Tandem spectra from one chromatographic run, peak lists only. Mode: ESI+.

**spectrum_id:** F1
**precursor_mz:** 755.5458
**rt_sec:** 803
117.0887   0.66
157.1233   0.57
175.1302   0.69
186.1224   1.00
313.2004   0.43
371.2491   0.41
389.2526   0.58
409.2642   0.80
438.2846   0.49
438.7900   0.36
447.2938   0.50
458.3036   0.38
467.3074   0.79
467.8018   0.39
496.3248   0.50
496.8319   0.40
505.3400   0.84
525.3481   0.53
525.8472   0.40
554.3701   0.43
563.3806   0.45
679.4659   0.66
END

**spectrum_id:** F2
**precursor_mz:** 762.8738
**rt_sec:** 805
157.1235   0.56
175.1311   0.72
186.1229   0.79
215.1425   0.43
331.2161   0.39
351.2266   0.61
380.2502   0.56
389.2492   1.00
400.7564   0.45
409.2677   0.72
438.2844   0.55
447.2896   0.57
467.3065   0.47
467.8091   0.45
487.3146   0.38
496.3317   0.42
496.8281   0.41
505.3342   0.60
525.3516   0.79
563.3750   0.52
612.4130   0.54
737.5093   0.94
END

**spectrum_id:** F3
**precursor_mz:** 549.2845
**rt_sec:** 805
94.9968   0.11
124.1024   0.14
137.1289   0.11
142.0227   0.12
174.9916   0.11
216.0773   0.15
241.0374   0.13
255.1501   0.24
290.1565   0.12
298.3396   0.11
300.0966   0.12
345.2851   0.12
375.2309   0.12
430.1204   0.12
439.2642   0.11
447.2498   0.14
456.2673   0.12
475.2489   0.14
493.5039   0.14
505.4314   0.11
547.4040   0.13
549.2813   1.00
END

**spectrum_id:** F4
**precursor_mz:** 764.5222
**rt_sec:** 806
157.0984   0.10
215.1457   0.09
233.1760   0.07
380.2445   0.07
409.2672   0.12
409.7639   0.11
438.2851   0.12
438.7869   0.08
447.2911   0.08
467.3096   0.09
496.3300   0.15
505.3280   0.08
525.3440   0.08
525.8477   0.08
553.8585   0.07
583.3893   0.09
621.4135   0.12
679.4557   0.10
680.4528   0.07
737.4984   0.09
738.4869   0.08
764.5230   1.00
END

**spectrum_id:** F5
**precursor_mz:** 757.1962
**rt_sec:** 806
117.0909   0.55
175.1321   1.00
215.1401   0.41
233.1716   0.53
380.2435   0.55
389.2524   0.70
409.7684   0.43
438.2879   0.90
438.7932   0.58
447.2934   0.50
467.3095   0.53
496.3281   0.58
496.8301   0.43
505.3310   0.60
525.3501   0.52
525.8494   0.43
553.3622   0.40
554.3736   0.58
554.8644   0.42
621.4146   0.44
679.4541   0.37
737.5061   0.50
END

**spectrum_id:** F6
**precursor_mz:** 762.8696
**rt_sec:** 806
186.1239   0.43
247.8281   0.45
273.1818   0.47
351.2271   0.41
371.2402   0.44
380.2505   0.45
389.2523   0.64
409.2593   0.54
438.2822   0.60
438.7881   0.61
447.2917   0.45
467.3099   1.00
467.8132   0.46
496.3289   0.52
505.3294   0.45
525.3439   0.52
554.3701   0.59
554.8674   0.42
563.3729   0.49
621.4156   0.47
679.4589   0.59
737.5024   0.93
END

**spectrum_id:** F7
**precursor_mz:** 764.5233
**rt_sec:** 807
117.0884   0.11
157.1060   0.08
175.1308   0.10
186.1261   0.10
351.7238   0.12
380.2484   0.22
389.2526   0.11
409.2608   0.17
438.2863   0.15
438.7869   0.10
447.2888   0.17
467.3091   0.15
467.8107   0.10
496.3258   0.22
505.3295   0.18
554.3738   0.14
563.3727   0.18
621.4120   0.10
670.4501   0.09
679.4655   0.16
737.4944   0.12
764.5214   1.00
END

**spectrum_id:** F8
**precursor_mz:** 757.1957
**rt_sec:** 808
117.0910   0.73
175.1303   0.69
186.1216   0.56
233.1740   0.46
313.1988   0.44
371.2396   0.38
380.2457   0.39
380.7413   0.42
389.2508   0.56
409.2617   0.79
438.2875   1.00
447.2916   0.65
467.3074   0.66
467.8080   0.44
496.3259   0.74
496.8290   0.43
505.3281   0.62
525.3516   0.82
525.8469   0.38
554.3651   0.40
554.8708   0.36
737.4977   0.35
END

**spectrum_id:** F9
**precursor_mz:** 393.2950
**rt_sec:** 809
121.0288   0.05
149.0229   1.00
149.0626   0.05
150.0259   0.19
151.0249   0.04
174.9902   0.04
268.1351   0.03
393.2921   0.11
END

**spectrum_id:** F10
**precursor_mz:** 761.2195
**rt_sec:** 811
117.0891   0.38
157.1199   0.36
175.1309   0.40
233.1707   0.41
313.1947   0.37
380.2493   0.50
380.7423   0.39
389.2467   0.50
409.2646   0.94
438.2861   0.60
438.7825   0.52
447.2931   0.65
467.3078   1.00
467.8178   0.59
496.3313   0.63
496.8297   0.60
497.3239   0.37
525.3480   0.65
554.3694   0.51
563.3820   0.45
621.4167   0.35
679.4590   0.39
END

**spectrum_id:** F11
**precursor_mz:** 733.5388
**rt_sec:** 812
108.0832   0.11
115.0791   0.10
133.0901   0.09
177.1223   0.11
186.1279   0.10
192.0812   0.09
195.1179   0.11
203.0774   0.10
216.0944   0.09
233.1740   0.09
377.2427   0.12
391.3402   0.09
436.2049   0.11
447.2884   0.15
453.2990   0.12
455.2903   0.09
584.1537   0.11
666.9030   0.14
709.4319   0.11
731.4769   0.11
731.8102   0.09
733.5408   1.00
END

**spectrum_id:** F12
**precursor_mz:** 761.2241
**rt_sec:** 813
117.0892   0.55
175.1304   0.51
186.1204   0.37
233.1716   0.52
351.2213   0.39
380.2397   0.48
389.2482   0.54
400.7655   0.37
409.2658   0.77
409.7679   0.50
438.2867   0.88
438.7826   0.56
447.2896   0.81
467.3050   1.00
467.8061   0.46
496.3264   0.72
496.8289   0.41
505.3258   0.46
525.3405   0.67
583.3876   0.45
612.3996   0.43
679.4575   0.43
END

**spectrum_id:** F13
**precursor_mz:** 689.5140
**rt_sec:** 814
115.0785   0.06
117.0921   0.07
157.0816   0.07
210.0797   0.05
214.9856   0.05
227.0412   0.05
233.1772   0.05
242.8550   0.05
244.8509   0.07
249.1056   0.05
313.2042   0.05
317.1531   0.06
321.2477   0.05
400.2419   0.05
401.0417   0.08
487.0333   0.05
572.1482   0.06
583.0714   0.05
643.3987   0.06
644.0997   0.06
659.4758   0.05
689.5139   1.00
END

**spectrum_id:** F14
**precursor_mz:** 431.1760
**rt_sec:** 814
128.9606   0.11
137.0659   0.12
147.0599   0.11
165.0629   0.11
165.0903   0.13
177.1595   0.12
192.1199   0.12
198.0359   0.11
210.1805   0.12
213.0489   0.10
250.0791   0.10
265.1586   0.10
297.1421   0.13
315.0644   0.11
315.1773   0.10
317.1389   0.10
370.2262   0.10
386.3000   0.11
389.3729   0.13
401.1452   0.13
415.1598   0.17
431.1783   1.00
END

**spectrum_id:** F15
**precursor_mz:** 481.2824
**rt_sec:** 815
134.9864   0.06
189.0055   0.06
191.0271   0.06
209.0380   0.06
220.2254   0.06
225.0450   0.07
261.8417   0.06
262.1023   0.07
275.1887   0.07
280.2702   0.09
281.0761   0.07
288.8438   0.06
301.0508   0.06
310.1512   0.06
359.0821   0.07
394.6900   0.06
402.3521   0.07
407.4642   0.07
446.2510   0.07
478.2690   0.06
479.2172   0.06
481.2827   1.00
END

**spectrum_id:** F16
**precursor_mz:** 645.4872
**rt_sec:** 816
115.0700   0.03
117.0852   0.03
204.0929   0.04
250.1294   0.03
257.1571   0.03
264.2636   0.07
300.1341   0.03
345.2253   0.03
374.7531   0.04
380.2372   0.03
403.3459   0.03
415.9257   0.03
416.2866   0.03
438.7788   0.03
454.9726   0.03
457.2693   0.03
460.3220   0.03
565.3931   0.03
642.5671   0.03
643.4378   0.07
643.4829   0.04
645.4880   1.00
END

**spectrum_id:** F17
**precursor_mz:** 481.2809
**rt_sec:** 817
170.0128   0.16
173.0222   0.17
181.0592   0.18
188.0665   0.17
189.1093   0.16
197.0218   0.15
201.0290   0.16
312.2902   0.17
320.9983   0.17
345.2398   0.24
407.2393   0.16
422.3552   0.17
429.1678   0.16
435.2780   0.17
437.3480   0.16
462.4177   0.30
478.4166   0.18
479.2013   0.17
479.3126   0.25
479.4345   0.23
479.4737   0.17
481.2812   1.00
END

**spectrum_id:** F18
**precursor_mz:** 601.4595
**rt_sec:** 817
123.0879   0.03
129.9829   0.02
193.9231   0.03
194.9988   0.02
214.1557   0.03
236.9071   0.02
261.0381   0.03
265.1844   0.03
279.9507   0.03
293.1160   0.03
296.0842   0.03
306.2741   0.02
359.1723   0.03
379.0866   0.02
447.3222   0.02
480.1255   0.04
495.8505   0.03
574.8041   0.04
576.2014   0.04
585.2113   0.02
599.4212   0.02
601.4636   1.00
END

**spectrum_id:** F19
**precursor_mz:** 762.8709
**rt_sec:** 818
157.0983   0.39
175.1310   0.50
186.1213   0.56
215.1458   0.58
313.1962   0.42
351.2215   0.46
380.2429   0.50
389.2479   0.63
409.2614   0.73
438.2867   0.96
438.7862   0.56
447.2875   0.68
467.3051   0.75
467.8086   0.56
496.3263   1.00
505.3356   0.50
525.3498   0.65
525.8521   0.43
554.8679   0.38
583.3934   0.37
679.4628   0.80
737.5037   0.55
END

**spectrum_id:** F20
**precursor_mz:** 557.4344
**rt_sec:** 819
101.0694   0.03
125.0272   0.02
128.9560   0.02
186.0330   0.02
192.0894   0.02
216.9338   0.02
235.0292   0.02
247.1140   0.02
305.1722   0.02
325.2501   0.02
330.7436   0.02
355.0740   0.02
372.4513   0.02
388.0088   0.02
446.2002   0.02
518.7354   0.02
526.3215   0.02
542.3543   0.02
543.2991   0.02
555.3693   0.02
555.4301   0.03
557.4352   1.00
END

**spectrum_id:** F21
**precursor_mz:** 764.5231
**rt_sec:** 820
157.1042   0.04
157.1231   0.04
186.1220   0.04
313.1949   0.05
389.2503   0.07
409.2616   0.12
429.2833   0.04
438.2867   0.10
447.2892   0.07
467.3069   0.13
467.8066   0.07
496.3260   0.14
496.8305   0.04
505.3352   0.07
525.3434   0.07
525.8472   0.05
554.3737   0.05
554.8740   0.04
621.4105   0.06
679.4515   0.05
737.5020   0.06
764.5254   1.00
END

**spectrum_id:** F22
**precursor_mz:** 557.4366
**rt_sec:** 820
57.9870   0.02
142.9381   0.02
173.0873   0.02
185.8892   0.02
191.0273   0.02
196.0462   0.02
229.0310   0.02
256.7871   0.02
287.9590   0.02
301.0572   0.02
342.7693   0.02
355.0775   0.02
373.2302   0.02
385.3428   0.02
394.3104   0.02
445.8976   0.02
464.1375   0.02
508.2940   0.02
527.1077   0.02
555.3433   0.02
555.3879   0.03
557.4370   1.00
END

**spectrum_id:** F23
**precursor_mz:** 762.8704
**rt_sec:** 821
117.0906   0.59
175.1309   0.64
233.1730   0.58
313.1981   0.46
380.2445   0.68
389.2492   0.51
409.2666   0.87
409.7668   0.45
438.2836   0.86
438.7856   0.54
447.2890   0.46
467.3057   1.00
467.8092   0.55
496.3269   0.68
496.8265   0.42
505.3349   0.62
525.3482   0.69
554.3710   0.64
563.3707   0.47
621.4193   0.51
679.4531   0.60
737.4984   0.46
END

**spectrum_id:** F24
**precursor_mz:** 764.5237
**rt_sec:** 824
117.0899   0.06
175.1325   0.06
380.7462   0.08
389.2504   0.05
409.2646   0.10
438.2859   0.11
438.7825   0.05
447.2904   0.07
467.3063   0.11
467.8080   0.07
496.3289   0.09
496.8299   0.05
505.3328   0.06
525.3450   0.09
525.8530   0.07
554.3651   0.08
563.3791   0.06
583.3892   0.05
621.4180   0.05
679.4610   0.07
737.5070   0.08
764.5234   1.00
END

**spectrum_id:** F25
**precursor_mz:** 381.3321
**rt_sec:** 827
95.0839   0.07
112.0916   0.06
125.0718   0.06
129.0509   0.08
129.9059   0.06
147.1154   0.08
154.9637   0.06
169.0243   0.07
181.9484   0.06
184.8867   0.06
199.0050   0.07
217.2064   0.08
231.1329   0.06
232.0646   0.07
252.8719   0.06
284.0934   0.07
289.0770   0.07
311.1217   0.07
335.8534   0.06
343.2254   0.07
345.2408   0.06
381.3323   1.00
END

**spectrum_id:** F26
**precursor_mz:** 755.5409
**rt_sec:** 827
117.0905   0.61
157.1205   0.49
175.1318   0.61
186.1220   0.67
233.1745   0.47
351.2207   0.47
380.2455   0.74
389.2486   0.71
409.2645   0.73
409.7662   0.61
438.2846   0.86
438.7860   0.57
447.2914   0.71
467.3046   1.00
467.8091   0.51
496.3274   0.85
505.3315   0.76
525.3469   0.59
525.8528   0.49
554.3652   0.50
563.3753   0.52
737.5007   0.49
END

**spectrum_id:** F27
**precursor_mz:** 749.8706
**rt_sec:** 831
108.0861   0.48
115.0736   0.54
117.0903   1.00
137.1042   0.55
157.1208   0.43
166.1280   0.59
175.1305   0.99
176.1362   0.22
186.1241   0.52
195.1447   0.51
215.1459   0.22
224.1693   0.24
233.1717   0.42
291.2198   0.21
390.2560   0.22
429.2930   0.22
447.2918   0.49
563.3716   0.38
621.4072   0.29
623.3992   0.22
679.4585   0.43
737.5017   0.25
END

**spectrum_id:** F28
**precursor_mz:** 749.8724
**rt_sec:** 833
99.0756   0.20
108.0837   1.00
115.0750   0.52
117.0897   0.61
137.1066   0.56
157.1222   0.58
166.1264   0.40
175.1315   0.65
186.1255   0.45
195.1493   0.45
215.1416   0.26
233.1729   0.53
234.1839   0.20
255.1567   0.27
371.2396   0.23
389.2508   0.24
447.2971   0.26
505.3264   0.26
563.3705   0.38
621.4164   0.25
679.4615   0.40
737.4997   0.23
END

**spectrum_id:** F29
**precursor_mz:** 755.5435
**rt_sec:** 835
175.1324   0.41
186.1215   0.73
215.1452   0.40
351.2259   0.46
371.2415   0.41
380.2418   0.38
389.2490   0.73
409.2626   0.90
409.7728   0.40
438.2827   1.00
438.7880   0.58
447.2910   0.61
467.3074   0.88
467.8101   0.41
496.3295   0.74
496.8257   0.49
505.3334   0.70
525.3477   0.71
554.3704   0.60
554.8713   0.47
621.4188   0.36
737.5023   0.34
END

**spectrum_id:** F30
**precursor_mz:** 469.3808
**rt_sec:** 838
107.9664   0.07
121.0673   0.06
131.0933   0.07
155.0848   0.06
168.0744   0.06
181.0431   0.06
184.8771   0.06
195.0512   0.07
211.0255   0.06
284.8709   0.06
289.1138   0.06
292.9355   0.06
347.2332   0.07
383.2232   0.06
404.0163   0.07
423.2910   0.06
429.1716   0.07
459.1665   0.07
466.5320   0.08
467.2863   0.06
467.3690   0.19
469.3848   1.00
END

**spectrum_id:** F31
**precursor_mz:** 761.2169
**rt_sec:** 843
117.0913   0.49
175.1305   0.50
186.1211   0.55
331.2096   0.46
380.2419   0.60
380.7439   0.47
389.2477   0.52
409.2636   0.74
409.7662   0.48
438.2871   1.00
447.2915   0.72
467.3068   0.93
467.8103   0.59
496.3248   0.67
496.8256   0.45
505.3258   0.59
525.3494   0.58
554.8781   0.50
563.3746   0.63
583.8951   0.43
679.4589   0.46
737.5046   0.55
END

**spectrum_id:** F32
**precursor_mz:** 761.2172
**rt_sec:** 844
117.0913   0.61
157.1040   0.51
175.1291   0.61
233.1726   0.51
380.2406   0.77
389.2476   0.67
409.2632   0.76
409.7664   0.80
438.2860   1.00
438.7903   0.46
447.2933   0.89
467.3080   0.96
467.8120   0.60
496.3258   0.99
496.8315   0.52
505.3304   0.75
525.3495   0.51
525.8488   0.56
554.3725   0.48
621.4199   0.45
679.4628   0.64
737.4936   0.49
END

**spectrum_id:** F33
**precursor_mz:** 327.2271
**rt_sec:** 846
124.0801   0.13
178.0071   0.08
180.1431   0.08
190.8985   0.07
202.8555   0.09
210.8811   0.15
212.2258   0.08
220.8660   0.08
230.8665   0.11
238.8762   0.14
243.8879   0.09
245.8722   0.08
257.2751   0.10
263.8914   0.07
283.1528   0.08
296.3649   0.08
297.1490   0.07
307.2177   0.11
308.3406   0.08
314.0760   0.10
325.2085   0.16
327.2269   1.00
END

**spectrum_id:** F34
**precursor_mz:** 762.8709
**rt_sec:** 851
157.1211   0.41
175.1317   0.57
186.1224   0.41
233.1734   0.39
351.2213   0.42
380.2481   0.39
389.2499   0.64
409.2682   0.83
438.2872   1.00
438.7881   0.45
447.2907   0.52
467.3075   0.63
467.8075   0.43
496.3257   0.65
496.8304   0.49
505.3331   0.44
525.3480   0.51
525.8521   0.56
563.3639   0.42
612.9146   0.40
679.4545   0.53
738.5026   0.42
END

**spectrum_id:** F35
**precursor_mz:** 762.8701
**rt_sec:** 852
117.0916   0.47
175.1312   0.32
233.1720   0.44
371.2314   0.31
380.2434   0.32
380.7437   0.34
389.2495   0.56
409.2671   0.70
409.7631   0.47
438.2864   1.00
438.7897   0.46
447.2936   0.67
467.3071   0.68
467.8057   0.48
496.3266   0.71
496.8307   0.33
505.3338   0.46
525.3481   0.50
554.3628   0.30
563.3730   0.45
679.4648   0.41
737.5000   0.34
END

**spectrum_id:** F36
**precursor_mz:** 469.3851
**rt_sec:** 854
101.0714   0.10
133.0994   0.09
146.9996   0.09
149.1305   0.09
199.1424   0.10
211.1499   0.09
216.9193   0.10
239.7426   0.10
242.8426   0.10
262.2149   0.09
301.1426   0.10
317.1707   0.10
333.1268   0.10
338.1339   0.11
343.2226   0.10
343.2852   0.11
347.2039   0.11
400.3453   0.11
401.3442   0.11
409.0907   0.09
467.2524   0.09
469.3853   1.00
END

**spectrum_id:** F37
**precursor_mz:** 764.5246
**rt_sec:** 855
186.1223   0.03
273.1860   0.04
380.2441   0.04
389.2516   0.05
409.2643   0.05
409.7678   0.03
438.2834   0.08
438.7943   0.04
447.2897   0.03
467.3066   0.05
496.3315   0.04
496.8331   0.04
505.3313   0.03
525.3497   0.07
525.8564   0.04
554.8743   0.03
563.3738   0.05
583.3871   0.03
583.8919   0.03
679.4611   0.03
737.4987   0.04
764.5236   1.00
END

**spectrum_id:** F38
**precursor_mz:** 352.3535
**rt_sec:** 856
75.8907   0.06
105.0669   0.08
131.0889   0.07
135.0742   0.07
137.0566   0.06
156.1438   0.06
165.1293   0.07
170.1568   0.06
231.0845   0.06
251.0671   0.06
259.1692   0.07
284.2990   0.09
289.2020   0.06
295.2025   0.06
305.2106   0.06
310.9253   0.07
313.1656   0.06
313.2007   0.06
321.1469   0.06
333.1449   0.06
349.1846   0.06
352.3538   1.00
END

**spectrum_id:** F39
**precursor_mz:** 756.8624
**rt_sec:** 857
157.1029   0.46
157.1220   0.54
175.1317   0.76
233.1723   0.53
313.1921   0.48
351.2197   0.55
371.2387   0.53
380.2468   0.78
389.2480   0.53
409.2628   1.00
409.7673   0.64
438.2893   0.60
438.7892   0.61
447.2944   0.63
467.3060   0.58
467.8155   0.42
496.3256   0.49
525.3473   0.68
554.3705   0.87
554.8659   0.46
584.3888   0.44
670.4435   0.45
END

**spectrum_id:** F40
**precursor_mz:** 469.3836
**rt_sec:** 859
134.1011   0.12
149.1355   0.12
160.9896   0.12
162.0101   0.17
165.1396   0.14
184.8920   0.16
188.9974   0.13
189.1668   0.14
197.9438   0.11
204.0248   0.15
206.9311   0.12
247.0769   0.12
261.0929   0.14
265.0196   0.12
311.1148   0.12
315.1916   0.13
343.2191   0.21
401.3046   0.12
433.1635   0.13
467.3300   0.12
467.3773   0.12
469.3864   1.00
END

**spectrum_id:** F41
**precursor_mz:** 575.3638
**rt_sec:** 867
139.1166   0.12
144.9833   0.11
189.8287   0.14
194.0310   0.14
196.0491   0.13
209.0550   0.20
218.9556   0.11
321.2403   0.11
357.2046   0.11
371.1902   0.12
380.2445   0.12
403.2296   0.12
468.7140   0.12
469.2650   0.11
475.3533   1.00
476.3504   0.26
483.5822   0.12
490.2228   0.14
493.3590   0.12
516.2618   0.13
564.3861   0.12
575.3652   0.17
END

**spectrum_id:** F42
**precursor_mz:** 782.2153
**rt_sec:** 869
117.0885   0.52
157.1008   0.83
215.1475   0.67
342.7146   0.56
380.2472   1.00
409.2584   0.81
429.2741   0.52
438.2831   0.80
446.0325   0.46
467.3060   0.70
496.3277   0.92
496.8337   0.52
497.3303   0.57
505.3385   0.66
525.3448   0.51
554.3802   0.67
583.4114   0.73
612.9121   0.62
737.4940   0.97
764.5392   0.60
764.8594   0.57
779.8531   0.57
END

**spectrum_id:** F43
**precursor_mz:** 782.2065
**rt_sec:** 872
117.0904   1.00
157.1234   0.70
186.1213   1.00
331.2092   0.71
371.2391   0.54
380.2465   0.53
409.2617   0.68
409.7527   0.80
409.7837   0.50
439.2729   0.61
467.3092   0.84
494.5265   0.50
496.3182   0.61
525.3520   0.73
554.3466   0.70
554.8568   0.77
583.3804   0.55
621.4077   0.61
679.4614   0.56
737.4954   0.78
738.5091   0.49
765.1973   0.60
END

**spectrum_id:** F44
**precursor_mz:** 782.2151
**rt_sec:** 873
117.0888   0.55
215.1415   1.00
302.2207   0.75
313.2108   0.52
331.2146   0.73
351.2204   0.57
380.2468   0.84
380.7507   0.61
409.2659   0.73
409.7634   0.57
438.2826   0.83
438.7963   0.78
439.2805   0.54
467.3123   0.75
505.3376   0.86
525.3297   0.55
554.3648   0.63
554.8651   0.93
583.3968   0.53
621.4147   0.66
679.4482   0.64
738.5013   0.60
END

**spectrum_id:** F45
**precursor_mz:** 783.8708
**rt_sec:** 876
157.1022   0.06
175.1354   0.06
186.1218   0.07
380.2423   0.07
390.2469   0.07
409.2637   0.11
409.7641   0.09
438.2874   0.11
438.7885   0.07
447.2873   0.06
467.2981   0.10
467.8093   0.10
496.3340   0.09
525.3548   0.13
525.8430   0.05
554.3749   0.05
554.8635   0.06
563.3640   0.09
583.8771   0.07
679.4557   0.08
737.4928   0.06
783.8702   1.00
END

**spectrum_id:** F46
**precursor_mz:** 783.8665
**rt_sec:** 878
157.1015   0.11
186.1183   0.06
273.1742   0.06
371.2335   0.07
380.7515   0.07
389.2484   0.06
409.2739   0.13
409.7667   0.06
438.2885   0.06
447.2922   0.09
467.3030   0.11
467.8162   0.06
496.3309   0.07
496.8344   0.09
497.3241   0.06
525.3446   0.10
554.3668   0.13
554.8605   0.07
583.3821   0.09
679.4471   0.07
764.1822   0.08
783.8698   1.00
END

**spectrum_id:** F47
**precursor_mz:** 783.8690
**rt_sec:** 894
157.1157   0.04
175.1319   0.03
186.1214   0.03
313.1957   0.03
380.2454   0.07
389.2494   0.04
409.2604   0.05
438.2911   0.10
447.2903   0.05
467.3047   0.06
467.8049   0.05
468.3119   0.04
496.3270   0.05
496.8346   0.03
525.3444   0.05
525.8513   0.04
554.8678   0.03
612.4174   0.04
612.9080   0.03
679.4516   0.05
737.4966   0.04
783.8707   1.00
END

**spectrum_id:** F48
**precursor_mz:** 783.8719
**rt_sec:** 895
157.1036   0.04
175.1338   0.06
186.1215   0.03
342.2224   0.04
371.2427   0.04
380.2399   0.04
389.2475   0.04
409.2664   0.03
409.7665   0.06
438.2939   0.04
447.2952   0.03
467.3044   0.07
467.7988   0.04
496.3230   0.05
496.8258   0.04
525.3478   0.04
545.3688   0.03
554.3837   0.04
583.3860   0.04
679.4533   0.03
737.4966   0.03
783.8700   1.00
END

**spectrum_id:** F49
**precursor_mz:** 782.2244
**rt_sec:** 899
157.0996   0.77
157.1203   0.49
175.1291   0.42
313.1969   0.54
331.2102   0.43
380.2420   0.45
389.2487   0.42
409.2603   0.43
438.2837   0.68
438.7834   0.47
447.2980   0.81
466.3016   0.40
467.3061   0.84
467.8145   0.49
496.3226   0.54
496.8212   0.41
525.3508   1.00
525.8573   0.57
554.3698   0.78
583.3898   0.51
679.4457   0.50
737.4946   0.47
END

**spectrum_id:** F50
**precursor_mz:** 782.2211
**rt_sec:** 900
117.0919   0.42
273.1735   0.40
313.1992   0.39
380.2433   0.38
389.2482   0.61
409.2621   0.48
438.2777   1.00
438.7832   0.52
447.2927   0.46
467.3080   0.89
467.8118   0.58
496.3316   0.70
496.8246   0.36
503.3185   0.44
505.3352   0.41
525.3513   0.85
525.8499   0.37
563.3768   0.36
612.4073   0.37
621.4149   0.44
679.4604   0.66
738.4972   0.47
END

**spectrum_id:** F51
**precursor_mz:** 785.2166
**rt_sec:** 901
313.1954   0.05
371.2318   0.04
380.2394   0.06
380.7390   0.06
389.2604   0.05
400.2768   0.04
400.7678   0.04
409.2625   0.08
438.2860   0.07
438.7931   0.06
439.2895   0.06
447.2927   0.05
467.3083   0.11
496.3298   0.07
505.3399   0.05
554.3693   0.05
583.3862   0.05
679.4459   0.05
737.4889   0.05
783.1901   0.05
783.5377   1.00
785.2066   0.13
END

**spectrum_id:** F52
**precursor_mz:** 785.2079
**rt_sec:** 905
117.0938   0.04
313.1906   0.04
351.2285   0.05
380.2430   0.11
380.7483   0.04
409.2661   0.09
429.2747   0.04
438.2799   0.07
467.3091   0.06
496.3215   0.10
496.8388   0.04
525.3538   0.04
525.8411   0.04
555.3708   0.04
583.3918   0.04
679.4523   0.04
738.5012   0.04
783.3841   0.04
783.4333   0.04
783.5385   1.00
783.6951   0.04
785.2115   0.08
END

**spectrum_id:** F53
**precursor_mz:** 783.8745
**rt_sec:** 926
157.1040   0.06
186.1187   0.05
313.2026   0.04
351.2336   0.03
371.2448   0.03
371.7405   0.04
380.2448   0.04
408.7491   0.03
409.7661   0.03
438.2881   0.04
438.7864   0.04
467.3082   0.03
496.3288   0.04
496.8266   0.03
505.3293   0.05
525.3601   0.05
525.8462   0.03
583.8760   0.03
583.9075   0.03
670.4553   0.03
737.5020   0.03
783.8721   1.00
END

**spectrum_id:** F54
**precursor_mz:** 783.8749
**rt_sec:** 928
175.1331   0.05
244.1652   0.04
351.2212   0.06
351.7198   0.04
380.2428   0.05
389.2543   0.10
390.2531   0.04
409.2666   0.11
438.2890   0.08
447.2949   0.07
467.3067   0.10
467.8062   0.07
496.3325   0.07
525.3427   0.04
554.8729   0.05
563.3723   0.05
583.3931   0.04
612.4168   0.04
621.4081   0.05
679.4571   0.05
737.5027   0.05
783.8716   1.00
END

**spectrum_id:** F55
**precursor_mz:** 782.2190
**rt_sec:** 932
175.1316   0.54
215.1501   0.50
244.1613   0.50
313.1952   0.36
409.2754   0.53
429.2723   0.39
438.2815   0.40
438.7833   0.34
448.3094   0.35
466.3092   0.41
467.8100   0.45
496.3355   0.46
496.8274   0.55
505.3304   0.75
525.3426   0.39
554.3704   0.77
554.8629   1.00
563.3793   0.50
583.3953   0.37
680.4542   0.35
737.4995   0.85
738.5021   0.41
END

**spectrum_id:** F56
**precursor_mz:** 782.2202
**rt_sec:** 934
115.0773   0.80
157.1294   0.91
186.1215   0.54
244.1617   0.60
273.1780   0.72
322.2067   0.57
389.2466   0.86
409.2661   0.64
409.7719   0.57
438.2909   0.50
447.2919   0.51
467.3053   1.00
467.8047   0.50
468.3126   0.83
505.3383   0.54
525.3456   0.68
525.8646   0.54
583.3914   0.77
621.4269   0.61
641.9103   0.66
679.4634   0.67
737.5116   0.65
END

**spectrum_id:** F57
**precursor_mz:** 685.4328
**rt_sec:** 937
87.8690   0.07
277.0326   0.08
324.7282   0.05
390.8306   0.06
497.2652   0.04
499.8794   0.04
551.2855   0.05
551.4208   0.06
575.3209   0.04
581.5213   0.05
586.6327   0.05
593.0533   0.06
594.6664   0.06
626.1830   0.05
664.4181   0.05
676.2393   0.04
677.7908   0.04
677.9979   0.04
682.6953   0.04
683.3550   0.07
683.4309   0.08
685.4360   1.00
END

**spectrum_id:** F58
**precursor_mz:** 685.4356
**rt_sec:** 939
164.9306   0.07
184.8832   0.08
233.1718   0.08
260.9715   0.07
315.0300   0.08
345.2447   0.07
380.2304   0.08
402.1701   0.06
413.2313   0.06
449.2765   0.07
549.0941   0.07
567.1779   0.06
620.4462   0.08
634.4020   0.07
662.0888   0.07
665.4380   0.06
674.6584   0.09
681.1794   0.08
682.1707   0.06
683.3134   0.06
683.4353   0.08
685.4327   1.00
END

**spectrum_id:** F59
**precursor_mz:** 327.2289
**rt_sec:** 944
98.9290   0.09
99.9696   0.09
100.9538   0.13
118.9685   0.13
121.0633   0.09
163.0063   0.11
164.0306   0.09
192.8673   0.11
199.8982   0.09
202.8770   0.09
204.8694   0.10
211.8847   0.13
214.2407   0.11
219.1035   0.09
220.8698   0.09
228.8876   0.09
233.8977   0.11
234.8898   0.09
237.8969   0.11
251.9142   0.09
308.1808   0.09
327.2298   1.00
END

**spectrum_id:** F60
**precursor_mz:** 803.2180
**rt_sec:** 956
117.0897   0.27
186.1201   0.35
244.1738   0.18
267.1860   0.25
322.2038   0.23
398.2647   0.23
400.7558   0.19
410.2784   0.18
438.2583   0.19
438.3466   0.23
467.3022   0.18
487.3282   0.18
496.3076   0.20
496.9233   0.18
525.3531   0.22
525.8051   0.22
554.3865   0.19
583.8880   0.28
584.3762   0.19
737.5064   0.28
793.4441   0.22
803.2134   1.00
END

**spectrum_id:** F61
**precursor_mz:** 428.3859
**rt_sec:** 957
90.9777   0.07
131.9600   0.10
142.9933   0.08
150.1253   0.09
159.0110   0.07
204.0166   0.09
210.1377   0.06
222.2510   0.07
226.9522   0.08
227.1944   0.08
243.0816   0.07
267.8915   0.08
277.1381   0.06
296.0609   0.09
301.1548   0.07
343.1791   0.09
374.3882   0.07
383.1387   0.08
425.3416   0.10
426.3033   0.07
426.4634   0.06
428.3855   1.00
END

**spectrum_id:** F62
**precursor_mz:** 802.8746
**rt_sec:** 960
157.1042   0.12
157.1228   0.18
313.1906   0.10
330.1915   0.11
342.2148   0.10
351.2273   0.10
351.7266   0.13
409.2717   0.11
467.3126   0.10
496.3315   0.20
496.7996   0.11
496.8341   0.15
525.3550   0.24
554.3770   0.13
554.8730   0.16
576.9947   0.11
612.4169   0.14
641.4298   0.13
679.4752   0.16
680.4506   0.11
783.8885   0.18
802.8837   1.00
END

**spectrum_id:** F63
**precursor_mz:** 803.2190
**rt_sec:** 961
186.1210   0.14
351.2569   0.05
379.2342   0.05
380.2452   0.08
380.2801   0.05
409.2594   0.07
438.2867   0.13
447.2937   0.06
467.3039   0.08
496.3148   0.08
505.3226   0.06
525.3610   0.07
525.4446   0.06
564.3663   0.06
583.3652   0.05
611.4075   0.05
737.5107   0.10
752.3058   0.05
778.3757   0.05
795.5299   0.08
798.6873   0.05
803.2220   1.00
END

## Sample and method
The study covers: Homo sapiens, Rattus norvegicus
Acquired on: maXis
Preparation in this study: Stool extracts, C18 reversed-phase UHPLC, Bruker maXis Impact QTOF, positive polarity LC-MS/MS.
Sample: method: C18 RP-UHPLC, positive mode, Bruker maXis Impact; material: stool
Dataset: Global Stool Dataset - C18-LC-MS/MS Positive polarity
